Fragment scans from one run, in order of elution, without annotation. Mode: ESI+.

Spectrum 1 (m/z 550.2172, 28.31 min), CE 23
DOMINANT: [401.1781,154.0533,452.8605,148.1517]

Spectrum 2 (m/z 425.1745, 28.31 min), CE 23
DOMINANT: [425.1719]
MAJOR: [153.0006,178.9134,101.0890,127.1199,76.9319]

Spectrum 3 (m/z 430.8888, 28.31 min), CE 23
DOMINANT: [361.0271]
MAJOR: [243.7343,258.9974,358.1791,90.1074,262.7938]

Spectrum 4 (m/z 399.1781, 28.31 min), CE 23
DOMINANT: [399.1776]
TRACE: [237.7465,267.7648,100.1373,238.1947,107.9483]

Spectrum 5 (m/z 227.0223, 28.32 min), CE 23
DOMINANT: [51.8179,116.7539,55.8847,90.7346]

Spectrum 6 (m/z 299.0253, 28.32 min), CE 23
DOMINANT: [62.9976,165.9496]

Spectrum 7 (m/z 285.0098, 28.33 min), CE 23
DOMINANT: [113.0187,180.7982,272.2728,133.0641]

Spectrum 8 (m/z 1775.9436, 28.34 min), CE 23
DOMINANT: [326.8217,372.6642,1030.6205,500.5504,628.1956,166.7918,601.3370,172.1624,702.4662]

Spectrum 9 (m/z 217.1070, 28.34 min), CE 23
DOMINANT: [217.1066]
MAJOR: [155.0703]
MINOR: [105.0822,85.9172]

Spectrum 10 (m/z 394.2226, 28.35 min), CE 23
DOMINANT: [249.6473,76.9131,138.1240,166.6514,255.4490,181.5573,179.2485,192.6986,127.4916,61.1221]

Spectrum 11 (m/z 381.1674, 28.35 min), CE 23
DOMINANT: [381.1672]
MAJOR: [203.0857]
MINOR: [207.2585,217.2142,242.1174,256.1948,66.8918,311.8139,210.2569,298.2016,121.0095]

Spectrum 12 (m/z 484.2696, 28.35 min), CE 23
DOMINANT: [369.7386,409.1653,57.9203,292.0180]

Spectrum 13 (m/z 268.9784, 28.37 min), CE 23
DOMINANT: [68.0978,206.8920,256.1451,70.9123,188.0159]

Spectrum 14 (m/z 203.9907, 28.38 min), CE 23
DOMINANT: [203.9904]
MINOR: [91.0754,150.0981,103.9090,65.0338,77.9763]

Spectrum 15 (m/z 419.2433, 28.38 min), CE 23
DOMINANT: [75.7711,225.2597,114.3864,55.1652,87.9823,153.5761]

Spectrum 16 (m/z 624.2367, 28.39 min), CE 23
DOMINANT: [431.1772,234.2962,609.1482,451.3381,347.8849,375.1382,161.9449,93.8562,403.9472,502.4035]

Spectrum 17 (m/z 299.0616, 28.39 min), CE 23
DOMINANT: [299.0614,102.7053]
MAJOR: [94.2595,186.5637,54.1291,174.5839,99.2964,177.4200,189.3700,197.6384,199.4321,97.6846]

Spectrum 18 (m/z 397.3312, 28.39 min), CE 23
DOMINANT: [397.3304]
MAJOR: [317.8713,52.9147,340.1518]

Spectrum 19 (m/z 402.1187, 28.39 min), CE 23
DOMINANT: [202.0655,191.8246,65.9870,250.2560,148.9398]
MAJOR: [248.0782]

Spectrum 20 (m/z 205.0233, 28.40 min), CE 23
DOMINANT: [205.0231]
MINOR: [88.9782,156.8695]

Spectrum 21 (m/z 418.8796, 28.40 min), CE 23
DOMINANT: [358.1478,181.0391,154.9644,321.2886,262.8250,59.0189]

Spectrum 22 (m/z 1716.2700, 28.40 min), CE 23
DOMINANT: [1713.3297,388.5112,603.2140,1259.3658,219.9414]

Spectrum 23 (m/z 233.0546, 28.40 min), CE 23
DOMINANT: [233.0542]
MINOR: [88.9782,190.1356]

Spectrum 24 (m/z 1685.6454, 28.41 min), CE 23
DOMINANT: [789.9739,177.3524,234.5975,1172.9390,779.3646,408.3350,214.5766,199.1731]

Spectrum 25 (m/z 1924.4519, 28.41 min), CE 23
DOMINANT: [369.3747,293.5478,375.2495,1268.3134,333.9881,272.0524,621.8453,170.7528]

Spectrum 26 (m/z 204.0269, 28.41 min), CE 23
DOMINANT: [204.0273]
MINOR: [69.9098,140.8754,94.9886]

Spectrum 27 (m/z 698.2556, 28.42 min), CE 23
DOMINANT: [295.1039,239.0949]
MAJOR: [369.1229,221.0841,143.9418,600.3776,88.9783,354.1031,372.0101,120.9544,80.8685,469.9643,111.0577]

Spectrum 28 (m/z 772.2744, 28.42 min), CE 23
DOMINANT: [295.1026,428.3912,369.1212,185.9970,190.1402]

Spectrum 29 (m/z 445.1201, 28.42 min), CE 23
DOMINANT: [359.0287]
MAJOR: [403.6517,385.3566,112.9093,52.0758,80.9873,256.1024,146.8973,213.8727,121.1303,56.0235,67.0226,136.1798]

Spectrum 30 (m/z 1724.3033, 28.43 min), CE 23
DOMINANT: [488.3611,555.7016,817.0714,170.5544,1475.6216,1013.5748,150.5032,195.5694,219.7401,177.8319,563.8096]

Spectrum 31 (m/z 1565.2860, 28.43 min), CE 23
DOMINANT: [641.1014,1360.8110,305.1855,228.2079,406.9125]

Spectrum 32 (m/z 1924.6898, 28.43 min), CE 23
DOMINANT: [203.0849]
MAJOR: [842.3304,1326.5991,201.9213,318.2892,1153.6149,351.1360,248.4895,236.4739,966.2814,496.8576,171.7184]

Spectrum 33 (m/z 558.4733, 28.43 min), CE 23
DOMINANT: [67.6981,63.5050,503.4378,522.4135,80.4289,360.7553,179.3551,163.7501]

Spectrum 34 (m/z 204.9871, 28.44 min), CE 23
DOMINANT: [204.9868]
MAJOR: [88.9781]
MINOR: [138.9381,131.1732,80.0338]

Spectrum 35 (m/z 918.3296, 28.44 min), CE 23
DOMINANT: [869.3331,187.2425,438.0743,485.7321]

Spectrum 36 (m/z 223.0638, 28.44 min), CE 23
DOMINANT: [223.0638]
MINOR: [131.8325,204.9477]

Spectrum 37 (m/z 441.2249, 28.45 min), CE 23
DOMINANT: [441.2246]
MINOR: [229.1597,333.6724,99.9895,60.9647]

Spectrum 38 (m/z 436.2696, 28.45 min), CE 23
DOMINANT: [307.8631,393.7067,102.9842,377.9670,53.0530,394.1371,338.3404]

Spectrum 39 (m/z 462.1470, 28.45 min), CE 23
DOMINANT: [51.4917,84.2923,77.3579,61.7470,101.2662,72.1418,52.1024,175.5212]

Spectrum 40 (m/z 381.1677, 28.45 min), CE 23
DOMINANT: [96.3079,101.9182,53.5424,289.4093,78.2162,78.5422,53.7421,51.0631,62.4976]

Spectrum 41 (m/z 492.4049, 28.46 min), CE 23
DOMINANT: [424.7596,391.0838,186.9268,301.1452]

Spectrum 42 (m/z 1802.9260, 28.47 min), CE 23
DOMINANT: [1163.2460,541.2751,1485.0205,222.9503,406.1315,343.2154,525.3411,828.6819,381.9469]

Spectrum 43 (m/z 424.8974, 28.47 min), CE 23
DOMINANT: [202.0655,83.9397]
MAJOR: [59.0540,204.8421]

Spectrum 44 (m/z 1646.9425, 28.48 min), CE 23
DOMINANT: [503.8386,169.9275,164.7816,227.2020,422.6619,257.6583,968.9750,167.4430,221.8752,217.7393,157.4561]

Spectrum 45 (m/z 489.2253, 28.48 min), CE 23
DOMINANT: [489.2243]
MINOR: [272.1041,307.3632,400.9860,142.1646,168.1554,213.9396,338.4180]

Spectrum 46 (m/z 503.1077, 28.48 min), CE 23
DOMINANT: [299.0609,415.0360]
MAJOR: [281.0521,108.1339,73.0469,359.0290,141.8879,495.3112,143.9465]

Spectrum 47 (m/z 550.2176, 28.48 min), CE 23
DOMINANT: [77.9463,108.0327,547.0591,527.7689]

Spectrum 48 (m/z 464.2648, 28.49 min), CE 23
DOMINANT: [286.8507,186.2835,132.3389,97.4671,124.8349,71.4591,50.3774,84.2395,104.2576,136.3473,115.7695,54.3845,94.8831]

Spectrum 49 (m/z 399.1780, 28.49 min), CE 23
DOMINANT: [399.1776]
TRACE: [130.2922,124.0882,208.5818,187.6284,73.6439,251.5633,50.6207,78.4876,105.8309,237.7243,124.5139,130.6724]

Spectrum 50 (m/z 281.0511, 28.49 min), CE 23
DOMINANT: [281.0518]
MAJOR: [239.0712,71.0032,115.8400,256.2458,130.0111,63.0217,52.9690]

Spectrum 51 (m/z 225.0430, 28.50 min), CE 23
DOMINANT: [225.0427]
MAJOR: [181.8383,163.0011,149.0311]

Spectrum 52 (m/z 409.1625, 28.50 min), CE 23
DOMINANT: [409.1623]
MAJOR: [318.7924,155.9794,178.1713,250.0968]

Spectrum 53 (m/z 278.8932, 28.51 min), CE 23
DOMINANT: [186.9844,153.1880,66.8899,139.0868,62.9241,60.0148,72.0021]

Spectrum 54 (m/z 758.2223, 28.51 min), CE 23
DOMINANT: [299.0619,429.0886]
MAJOR: [503.1080,355.0699,359.0288,415.0367,281.0507]
MINOR: [239.0945,221.0847,167.0558,149.0450,295.1045,225.0424,202.0656]

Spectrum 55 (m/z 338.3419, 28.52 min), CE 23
DOMINANT: [338.3421]
MAJOR: [89.1068]
MINOR: [110.0311,83.0415]

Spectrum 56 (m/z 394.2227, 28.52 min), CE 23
DOMINANT: [116.8911,99.8931,118.1483,101.0585]

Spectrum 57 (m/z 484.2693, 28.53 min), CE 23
DOMINANT: [474.6549,117.1927,98.2901,194.2675,83.2695,64.8002,93.7175,123.6940,251.5818,178.2139,82.7596,133.6214]

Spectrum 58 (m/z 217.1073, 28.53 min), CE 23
DOMINANT: [217.1061]
MAJOR: [155.0698,93.9782,207.2297,176.8826,49.9546,209.9979,203.1280]

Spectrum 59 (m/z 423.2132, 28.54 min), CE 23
DOMINANT: [423.2144]
MAJOR: [202.0888]
MINOR: [333.2596,66.0913]

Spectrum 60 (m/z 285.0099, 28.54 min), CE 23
DOMINANT: [97.0290,124.0971]

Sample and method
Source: Homo sapiens
Acquired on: Thermo Orbitrap Exploris 240
Preparation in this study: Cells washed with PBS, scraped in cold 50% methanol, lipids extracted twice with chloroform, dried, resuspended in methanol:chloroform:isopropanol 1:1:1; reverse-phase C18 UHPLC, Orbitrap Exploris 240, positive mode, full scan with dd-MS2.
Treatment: mock infection
Time: 48 hours post infection
Strain: HFF-hTERT fibroblasts
Material: cultured fibroblast cells
Sample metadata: infection status: Uninfected
Project: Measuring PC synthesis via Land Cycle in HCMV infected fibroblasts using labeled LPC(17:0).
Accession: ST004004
